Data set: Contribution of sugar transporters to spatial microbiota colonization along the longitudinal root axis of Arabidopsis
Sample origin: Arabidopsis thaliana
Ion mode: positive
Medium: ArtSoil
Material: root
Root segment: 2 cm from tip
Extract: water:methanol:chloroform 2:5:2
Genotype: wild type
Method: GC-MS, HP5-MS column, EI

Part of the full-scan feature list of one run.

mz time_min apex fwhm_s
407.084 16.97 8.3e3 2
255.082 16.97 6.3e3 2
369.106 16.97 6.1e3 2
344.142 16.97 5.8e3 2
239.051 16.97 4.8e3 2
243.059 16.97 4.7e3 2
271.111 16.97 4.6e3 2
373.081 16.97 3.6e3 1
270.104 16.97 3.6e3 2
317.114 16.97 3.4e3 2
204.096 16.97 3.4e3 2
387.134 16.97 3.1e3 2
81.032 16.97 3.0e3 2
285.016 16.97 2.5e3 2
147.171 16.97 2.5e3 12
244.115 16.97 2.1e3 2
587.180 16.98 1.4e4 2
243.115 16.98 8.7e3 2
217.100 16.98 4.3e3 4
497.134 16.98 4.0e3 2
318.142 16.98 3.9e3 2
345.137 16.98 3.5e3 2
305.134 16.98 3.4e3 2
308.061 16.98 2.8e3 2
389.118 16.98 2.4e3 2
127.020 16.98 2.3e3 1
432.191 16.98 2.0e3 2
169.065 16.98 2.0e3 2
80.045 16.99 2.3e3 181
333.130 17.07 4.3e3 2
252.171 17.15 2.2e3 2
474.992 17.17 4.0e3 2
279.065 17.17 3.4e3 2
577.115 17.17 2.8e3 2
359.055 17.17 2.5e3 2
400.979 17.17 1.5e4 2
295.097 17.17 1.4e4 2
415.029 17.17 1.2e4 1
266.996 17.17 1.2e4 2
326.964 17.17 9.4e3 2
324.982 17.17 7.4e3 2
358.060 17.17 6.5e3 2
369.114 17.17 5.2e3 2
131.033 17.17 5.2e3 35
398.999 17.17 5.1e3 2
474.997 17.17 4.7e3 2
460.946 17.17 4.6e3 2
489.047 17.17 4.1e3 2
205.050 17.17 4.1e3 2
458.966 17.17 3.8e3 2
339.033 17.17 3.4e3 2
133.045 17.17 3.1e3 1
327.963 17.17 3.1e3 2
651.131 17.17 2.9e3 2
413.049 17.17 2.7e3 2
284.043 17.17 2.4e3 2
248.984 17.17 2.4e3 2
328.960 17.17 2.0e3 2
503.097 17.17 9.7e3 2
265.018 17.17 5.9e3 2
534.961 17.17 5.8e3 2
225.042 17.17 2.4e3 1
518.931 17.17 2.1e3 1
127.022 17.20 2.0e3 33
319.149 17.49 2.5e3 3
290.117 17.49 4.6e3 2
217.098 17.50 3.0e3 4
131.084 17.54 2.2e3 2
355.063 17.58 3.2e3 2
341.016 17.58 2.0e3 2
221.080 17.58 1.7e4 2
281.046 17.58 1.0e4 2
295.098 17.58 9.7e3 2
369.115 17.58 6.9e3 2
208.030 17.58 2.5e3 3
296.098 17.58 3.0e3 2
217.097 17.60 2.0e3 4
204.096 17.68 3.4e3 3
315.097 17.70 1.1e4 2
299.066 17.70 7.4e3 2
217.102 17.70 5.3e3 3
129.035 17.70 2.0e3 3
387.134 17.72 6.1e3 2
357.106 17.72 2.1e3 2
72.043 17.77 6.6e3 2
67.053 17.77 2.5e3 5
204.095 17.79 2.7e3 3
315.096 17.79 8.1e3 2
471.156 17.79 3.9e3 2
130.066 17.79 2.2e3 2
103.054 17.79 2.0e3 2
210.998 17.79 2.0e3 2
217.101 17.80 8.3e3 2
357.106 17.80 8.3e3 2
129.068 17.80 4.7e3 2
471.151 17.80 4.4e3 2
160.076 17.80 3.8e3 2
129.035 17.80 3.8e3 2
133.013 17.80 3.2e3 3
191.087 17.80 2.7e3 2
314.088 17.80 2.5e3 2
133.048 17.80 2.4e3 2
127.022 17.80 2.2e3 74
101.040 17.80 2.1e3 3
161.081 17.80 2.0e3 2
247.112 17.80 6.1e3 2
157.066 17.80 2.8e3 2
89.040 17.80 2.2e3 2
281.048 17.88 2.9e3 1
69.068 17.89 2.5e3 4
61.026 17.89 2.5e3 2
101.057 17.89 2.0e3 2
284.265 17.89 2.0e3 1
285.273 17.89 4.8e3 2
340.328 17.89 2.0e3 2
129.088 17.90 2.5e3 1
81.067 17.90 2.0e3 3
387.135 17.93 6.4e3 2
299.066 17.93 5.0e3 3
315.098 17.93 2.1e3 3
217.098 17.93 2.2e3 4
129.055 17.99 2.4e3 2
78.028 17.99 3.9e3 7
217.100 18.06 4.3e3 2
204.096 18.06 3.2e3 2
221.079 18.06 2.5e3 1
239.175 18.07 2.2e3 2
78.026 18.08 3.7e3 5
413.047 18.11 2.2e3 2
326.967 18.12 9.9e3 2
265.019 18.12 6.8e3 2
145.083 18.12 2.6e3 2
248.983 18.12 2.4e3 2
459.961 18.12 2.1e3 2
295.097 18.12 1.8e4 2
415.029 18.12 1.7e4 2
400.979 18.12 1.5e4 2
266.996 18.12 1.3e4 2
149.052 18.12 1.2e4 2
326.964 18.12 1.1e4 1
324.983 18.12 8.6e3 2
369.114 18.12 8.5e3 2
191.087 18.12 7.5e3 2
398.998 18.12 6.2e3 2
474.995 18.12 5.6e3 2
460.947 18.12 5.3e3 2
205.049 18.12 4.1e3 2
339.033 18.12 4.0e3 2
489.048 18.12 3.8e3 2
458.966 18.12 3.8e3 2
133.044 18.12 3.6e3 2
534.959 18.12 3.5e3 2
225.041 18.12 3.1e3 2
475.996 18.12 3.1e3 2
413.050 18.12 2.9e3 2
205.095 18.12 2.8e3 1
487.066 18.12 2.4e3 2
359.056 18.12 2.4e3 2
532.980 18.12 2.4e3 2
117.030 18.12 2.4e3 3
319.151 18.12 2.2e3 2
594.930 18.12 2.0e3 2
217.102 18.12 8.1e3 2
279.064 18.12 4.2e3 2
534.964 18.12 3.8e3 2
259.112 18.12 3.3e3 2
299.061 18.12 2.9e3 4
204.095 18.12 2.8e3 4
421.199 18.12 2.4e3 2
305.136 18.12 2.2e3 2
331.151 18.13 6.3e3 2
332.150 18.13 2.4e3 2
103.055 18.13 2.1e3 3
78.029 18.20 4.0e3 6
78.030 18.22 3.5e3 1
117.035 18.24 2.9e3 2
191.088 18.29 2.4e3 2
217.101 18.29 4.6e3 3
191.088 18.43 2.5e3 2
318.144 18.43 1.1e4 2
315.096 18.43 1.0e4 2
299.065 18.43 7.9e3 2
387.134 18.43 6.1e3 2
217.101 18.43 3.7e3 3
319.143 18.43 3.6e3 2
389.121 18.43 2.9e3 2
217.097 18.43 3.4e3 9
282.046 18.52 2.7e3 2
341.013 18.52 2.5e3 4
221.079 18.52 1.5e4 2
295.096 18.52 8.1e3 2
222.080 18.52 3.6e3 2
341.011 18.52 2.9e3 7
355.061 18.52 2.7e3 2
369.113 18.52 5.9e3 2
223.078 18.52 2.0e3 2
69.068 18.62 2.2e3 3
133.011 18.66 2.0e3 5
217.098 18.67 2.1e3 5
341.012 18.69 2.2e3 13
